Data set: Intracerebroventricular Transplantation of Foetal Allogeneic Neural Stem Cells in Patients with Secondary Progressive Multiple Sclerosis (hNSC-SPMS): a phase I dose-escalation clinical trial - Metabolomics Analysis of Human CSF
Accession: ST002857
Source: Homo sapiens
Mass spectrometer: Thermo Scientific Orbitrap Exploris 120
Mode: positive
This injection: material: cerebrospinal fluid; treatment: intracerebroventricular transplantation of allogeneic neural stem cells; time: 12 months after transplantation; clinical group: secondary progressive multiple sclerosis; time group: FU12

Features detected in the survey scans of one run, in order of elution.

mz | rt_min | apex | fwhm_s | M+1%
535.1705 | 3.69 | 2.7e5 | 3 | -
593.1580 | 3.69 | 2.6e5 | 2 | 42
746.1893 | 3.69 | 2.1e5 | 3 | 46
298.0819 | 3.69 | 1.6e5 | 4 | -
727.1632 | 3.69 | 1.4e5 | 3 | 66
765.1585 | 3.69 | 1.4e5 | 4 | -
871.1587 | 3.69 | 1.3e5 | 3 | -
167.0554 | 3.69 | 1.1e5 | 4 | -
190.0714 | 3.69 | 6.6e4 | 5 | -
407.0668 | 3.69 | 4.7e4 | 2 | -
873.1549 | 3.69 | 6.6e4 | 3 | -
373.0806 | 3.69 | 6.6e4 | 3 | -
361.0254 | 3.69 | 5.3e4 | 2 | -
766.1650 | 3.70 | 2.5e5 | 4 | -
851.1715 | 3.70 | 2.4e5 | 4 | 57
791.2477 | 3.70 | 9.5e4 | 3 | -
229.1410 | 3.70 | 6.1e4 | 19 | -
301.0586 | 3.70 | 6.0e4 | 5 | -
223.0637 | 3.70 | 7.5e5 | 3 | -
745.1915 | 3.70 | 6.1e5 | 3 | -
849.1757 | 3.70 | 5.1e5 | 4 | -
917.1645 | 3.70 | 3.9e5 | 4 | -
389.1118 | 3.70 | 3.7e5 | 3 | 29
807.1653 | 3.70 | 3.2e5 | 4 | -
322.0777 | 3.70 | 2.4e5 | 4 | -
919.1592 | 3.70 | 2.4e5 | 4 | 51
726.1668 | 3.70 | 2.1e5 | 3 | -
224.0633 | 3.70 | 1.5e5 | 3 | -
382.0446 | 3.70 | 1.4e5 | 4 | -
505.1050 | 3.70 | 1.2e5 | 3 | -
225.0605 | 3.70 | 9.2e4 | 4 | -
751.1426 | 3.70 | 6.7e4 | 3 | -
872.1615 | 3.70 | 6.7e4 | 4 | -
305.1570 | 3.70 | 4.5e4 | 4 | -
542.1216 | 3.70 | 4.4e4 | 2 | -
355.0700 | 3.70 | 7.1e5 | 4 | -
299.0618 | 3.70 | 4.0e5 | 4 | -
248.0589 | 3.70 | 3.0e5 | 4 | -
359.0285 | 3.70 | 2.0e5 | 3 | -
308.0257 | 3.70 | 1.9e5 | 4 | -
827.2430 | 3.70 | 7.8e4 | 3 | -
768.1594 | 3.71 | 1.1e5 | 2 | -
415.0368 | 3.71 | 9.7e4 | 4 | -
217.1047 | 3.71 | 9.7e4 | 7 | -
374.0976 | 3.71 | 7.9e4 | 3 | -
762.5913 | 3.71 | 7.8e4 | 3 | -
174.1277 | 3.71 | 1.9e5 | 16 | -
597.2240 | 3.71 | 1.1e5 | 2 | -
130.9046 | 3.71 | 4.4e4 | 4 | -
641.1344 | 3.72 | 8.6e4 | 2 | -
595.1568 | 3.72 | 6.8e4 | 1 | -
237.0806 | 3.72 | 6.2e4 | 2 | -
81.0529 | 3.72 | 5.4e4 | 3 | -
158.0964 | 3.72 | 1.7e5 | 8 | -
523.1339 | 3.72 | 8.4e4 | 2 | -
589.1217 | 3.72 | 6.7e4 | 2 | -
537.1664 | 3.73 | 4.9e4 | 2 | -
128.9043 | 3.73 | 4.3e4 | 2 | -
912.1986 | 3.73 | 6.3e4 | 2 | 70
777.1367 | 3.74 | 2.8e5 | 2 | 58
917.1527 | 3.74 | 1.2e5 | 2 | -
732.2237 | 3.74 | 1.1e5 | 2 | -
597.1167 | 3.74 | 5.0e4 | 1 | -
87.0918 | 3.74 | 4.5e5 | 1 | -
128.1183 | 3.74 | 3.4e5 | 3 | -
745.1541 | 3.74 | 1.7e5 | 2 | 44
125.0711 | 3.74 | 1.1e5 | 4 | -
808.2239 | 3.74 | 6.7e4 | 2 | 76
103.9555 | 3.74 | 2.9e5 | 2 | -
88.0758 | 3.74 | 7.9e4 | 10 | -
924.2706 | 3.74 | 4.8e4 | 3 | -
611.1841 | 3.74 | 4.8e4 | 4 | -
727.1442 | 3.74 | 4.5e4 | 2 | -
807.1275 | 3.75 | 4.3e4 | 2 | -
931.2017 | 3.75 | 1.1e5 | 4 | 80
100.1123 | 3.75 | 6.5e4 | 5 | -
845.1128 | 3.75 | 5.6e4 | 3 | 72
568.0244 | 3.75 | 5.4e4 | 1 | 125
841.1547 | 3.76 | 8.8e4 | 2 | -
186.9809 | 3.76 | 5.3e4 | 3 | -
590.2673 | 3.77 | 2.1e5 | 3 | 51
243.9417 | 3.77 | 7.1e4 | 1 | -
116.0820 | 3.77 | 6.9e4 | 3 | -
447.9042 | 3.77 | 6.1e4 | 1 | -
406.9527 | 3.77 | 5.8e4 | 4 | -
474.9402 | 3.77 | 5.6e4 | 3 | -
783.0695 | 3.77 | 4.9e4 | 2 | -
270.9777 | 3.77 | 1.7e5 | 3 | -
383.2041 | 3.77 | 1.1e5 | 3 | -
105.0425 | 3.77 | 1.0e5 | 3 | -
796.0773 | 3.77 | 9.5e4 | 2 | -
127.0867 | 3.77 | 7.2e4 | 3 | -
855.2072 | 3.77 | 7.2e4 | 4 | -
553.3492 | 3.77 | 5.7e4 | 2 | 81
573.2404 | 3.77 | 5.0e4 | 2 | -
913.1873 | 3.77 | 4.5e4 | 1 | -
118.5279 | 3.77 | 4.3e4 | 1 | -
69.0446 | 3.78 | 3.3e5 | 3 | -
135.0029 | 3.78 | 2.2e5 | 3 | -
88.1122 | 3.78 | 1.9e5 | 3 | -
261.1309 | 3.78 | 1.2e5 | 11 | -
367.2455 | 3.78 | 1.1e5 | 2 | -
319.2244 | 3.78 | 1.0e5 | 2 | -
944.5580 | 3.78 | 9.7e4 | 2 | 52
365.1934 | 3.78 | 7.4e4 | 2 | -
823.7108 | 3.78 | 6.8e4 | 1 | -
810.7032 | 3.78 | 6.1e4 | 1 | -
395.2768 | 3.78 | 5.0e4 | 3 | -
557.1733 | 3.78 | 4.6e4 | 4 | -
216.9227 | 3.78 | 7.5e5 | 2 | -
707.1695 | 3.78 | 5.3e5 | 3 | 61
420.8851 | 3.78 | 4.6e5 | 2 | -
352.8976 | 3.78 | 3.4e5 | 2 | -
556.8601 | 3.78 | 3.3e5 | 1 | -
624.8476 | 3.78 | 2.7e5 | 2 | -
692.8350 | 3.78 | 2.5e5 | 1 | -
760.8227 | 3.78 | 2.3e5 | 1 | -
218.9197 | 3.78 | 2.2e5 | 2 | -
354.8948 | 3.78 | 1.4e5 | 2 | -
859.8326 | 3.78 | 1.1e5 | 1 | -
490.8692 | 3.78 | 1.1e5 | 2 | -
812.8392 | 3.78 | 1.0e5 | 1 | -
927.8203 | 3.78 | 1.0e5 | 1 | -
293.2087 | 3.78 | 9.3e4 | 3 | -
896.7975 | 3.78 | 8.9e4 | 1 | -
835.6671 | 3.78 | 8.4e4 | 2 | -
291.1931 | 3.78 | 8.2e4 | 3 | -
694.8318 | 3.78 | 7.8e4 | 1 | -
918.5424 | 3.78 | 7.6e4 | 2 | -
353.2664 | 3.78 | 7.0e4 | 3 | -
846.8328 | 3.78 | 6.5e4 | 2 | -
762.8195 | 3.78 | 6.1e4 | 1 | -
611.0880 | 3.78 | 4.8e4 | 1 | -
818.6039 | 3.78 | 4.7e4 | 2 | -
472.9021 | 3.79 | 6.4e5 | 2 | 8
693.1175 | 3.79 | 4.5e5 | 2 | 63
488.8726 | 3.79 | 4.4e5 | 2 | -
744.8525 | 3.79 | 3.5e5 | 2 | 11
876.5707 | 3.79 | 3.1e5 | 2 | 52
872.8322 | 3.79 | 3.0e5 | 1 | -
676.8647 | 3.79 | 2.6e5 | 2 | -
850.5548 | 3.79 | 2.5e5 | 2 | -
804.8451 | 3.79 | 2.5e5 | 1 | -
974.8137 | 3.79 | 2.5e5 | 1 | -
940.8197 | 3.79 | 2.2e5 | 1 | -
411.0938 | 3.79 | 1.9e5 | 3 | -
880.8270 | 3.79 | 1.9e5 | 2 | -
795.2038 | 3.79 | 1.8e5 | 3 | 74
736.8578 | 3.79 | 1.7e5 | 1 | -
422.8822 | 3.79 | 1.6e5 | 1 | -
948.8143 | 3.79 | 1.6e5 | 1 | -
828.8104 | 3.79 | 1.4e5 | 1 | -
795.5752 | 3.79 | 1.4e5 | 2 | 65
481.8725 | 3.79 | 1.3e5 | 2 | -
558.8567 | 3.79 | 1.2e5 | 1 | -
893.8265 | 3.79 | 1.1e5 | 1 | -
791.8455 | 3.79 | 9.9e4 | 2 | -
284.9101 | 3.79 | 9.7e4 | 2 | -
566.1760 | 3.79 | 9.0e4 | 2 | -
626.8444 | 3.79 | 7.6e4 | 1 | -
80.9479 | 3.79 | 7.4e4 | 1 | -
854.8272 | 3.79 | 6.5e4 | 2 | -
891.6986 | 3.79 | 6.5e4 | 2 | -
503.1079 | 3.79 | 6.2e4 | 2 | -
615.1398 | 3.79 | 6.2e4 | 3 | -
307.1879 | 3.79 | 6.1e4 | 2 | -
912.6851 | 3.79 | 5.7e4 | 2 | -
857.2070 | 3.79 | 5.4e4 | 3 | 85
174.0292 | 3.79 | 5.3e4 | 1 | -
493.2023 | 3.79 | 5.2e4 | 2 | -
86.0965 | 3.79 | 5.2e4 | 2 | -
857.1849 | 3.79 | 4.8e4 | 1 | -
834.5992 | 3.79 | 2.6e5 | 2 | 38
84.0809 | 3.79 | 1.8e5 | 1 | -
101.0711 | 3.79 | 1.7e5 | 1 | -
345.8975 | 3.79 | 1.4e5 | 2 | -
689.1619 | 3.79 | 1.4e5 | 2 | -
84.0445 | 3.79 | 1.2e5 | 1 | -
549.8603 | 3.79 | 1.2e5 | 2 | -
429.0889 | 3.79 | 1.1e5 | 2 | -
645.1868 | 3.79 | 1.1e5 | 1 | -
811.6690 | 3.79 | 1.0e5 | 1 | -
589.8528 | 3.79 | 8.8e4 | 2 | -
873.3344 | 3.79 | 8.3e4 | 1 | -
535.1704 | 3.79 | 6.7e4 | 1 | -
814.6884 | 3.79 | 6.4e4 | 2 | -
834.6551 | 3.79 | 6.0e4 | 1 | -
414.2698 | 3.79 | 5.8e4 | 1 | -
797.1623 | 3.79 | 7.6e5 | 4 | 77
649.1246 | 3.79 | 7.2e5 | 1 | 48
105.9537 | 3.79 | 6.5e5 | 1 | -
216.0192 | 3.79 | 3.2e5 | 1 | -
165.1135 | 3.79 | 2.5e5 | 1 | -
702.2141 | 3.79 | 1.3e5 | 2 | -
480.1573 | 3.79 | 1.2e5 | 2 | -
255.2318 | 3.79 | 9.9e4 | 2 | -
209.9460 | 3.80 | 7.8e5 | 1 | -
314.8497 | 3.80 | 5.5e5 | 1 | -
230.1400 | 3.80 | 4.5e5 | 1 | -
156.9901 | 3.80 | 4.2e5 | 1 | -
